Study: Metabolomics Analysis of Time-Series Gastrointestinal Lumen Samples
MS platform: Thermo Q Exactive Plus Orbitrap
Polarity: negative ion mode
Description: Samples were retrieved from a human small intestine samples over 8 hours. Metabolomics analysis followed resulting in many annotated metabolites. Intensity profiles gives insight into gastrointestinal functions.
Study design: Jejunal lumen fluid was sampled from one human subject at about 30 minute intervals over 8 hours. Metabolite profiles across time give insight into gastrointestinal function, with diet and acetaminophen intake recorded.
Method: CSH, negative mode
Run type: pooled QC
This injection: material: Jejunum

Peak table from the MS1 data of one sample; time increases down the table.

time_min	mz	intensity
10.26	141.0191	4.6e5
10.26	262.9755	1.4e5
10.26	212.0202	1.1e6
10.26	619.4602	1.9e5
10.26	262.9265	1.7e5
10.26	486.8986	1.6e5
10.26	129.0906	1.5e5
10.26	892.6802	1.5e5
10.28	176.9824	2.4e5
10.28	465.3245	1.8e5
10.28	478.9323	1.4e5
10.30	135.0344	2.0e5
10.30	292.0100	1.7e5
10.31	497.0004	1.7e5
10.33	135.0344	2.1e5
10.34	212.1334	1.1e6
10.34	140.9856	3.4e5
10.36	344.9293	2.4e5
10.37	141.0218	2.8e5
10.37	135.0343	2.1e5
10.37	418.9120	1.8e5
10.37	336.9089	2.4e5
10.37	483.3268	1.6e5
10.37	246.9802	1.4e5
10.39	212.0207	8.8e5
10.39	254.9601	6.3e5
10.39	891.6764	3.1e5
10.39	256.9563	1.8e5
10.39	511.0161	1.6e5
10.39	173.1169	1.4e5
10.40	116.9709	3.6e5
10.40	135.0343	2.6e5
10.40	212.0993	2.1e5
10.41	213.0203	1.6e5
10.41	262.9755	1.3e5
10.41	212.1330	1.1e6
10.41	141.0475	2.3e5
10.42	155.0003	9.5e5
10.44	141.0091	2.5e5
10.44	213.1363	1.3e5
10.44	248.9962	2.1e5
10.44	135.0344	2.0e5
10.44	508.8805	1.4e5
10.46	137.0260	2.9e5
10.46	211.2263	2.1e5
10.48	141.0517	4.1e5
10.48	201.0243	2.6e5
10.48	398.9856	2.1e5
10.49	212.0213	7.0e5
10.49	135.0344	2.4e5
10.49	412.9167	1.7e5
10.49	363.2562	1.6e5
10.50	235.9786	1.1e5
10.50	396.9296	2.8e5
10.50	156.9426	1.4e5
10.51	139.0055	4.8e5
10.51	448.9957	2.6e5
10.51	136.9897	1.6e5
10.51	494.9198	1.4e5
10.52	143.1062	5.1e5
10.52	140.9845	3.5e5
10.52	316.9770	2.5e5
10.52	231.9777	1.3e5
10.53	217.0382	2.0e5
10.53	157.0856	1.9e5
10.53	210.9307	1.4e5
10.53	441.2794	1.4e5
10.53	141.0090	2.7e5
10.53	118.0283	2.4e5
10.54	286.1108	2.5e5
10.54	405.3028	2.0e5
10.54	316.9836	2.0e5
10.54	156.9796	1.6e5
10.54	115.9192	1.5e5
10.54	849.6294	1.3e5
10.55	159.9742	4.0e5
10.55	933.7243	2.5e5
10.55	892.6800	2.5e5
10.55	482.3321	2.0e5
10.55	831.6567	2.0e5
10.55	417.3209	1.4e5
10.56	314.9268	3.9e5
10.56	379.2672	3.1e5
10.56	359.1518	2.1e5
10.56	121.0279	1.7e5
10.56	445.3528	1.7e5
10.56	334.1058	1.6e5
10.56	370.2430	1.5e5
10.56	1001.8045	1.5e5
10.56	141.0453	3.5e5
10.56	778.5936	1.5e5
10.57	276.9421	3.2e5
10.58	819.6380	3.6e5
10.58	426.9322	2.5e5
10.58	619.4602	2.5e5
10.58	365.2659	2.0e5
10.58	465.3245	2.0e5
10.58	777.5911	1.9e5
10.58	269.2478	1.4e5
10.58	141.0215	2.6e5
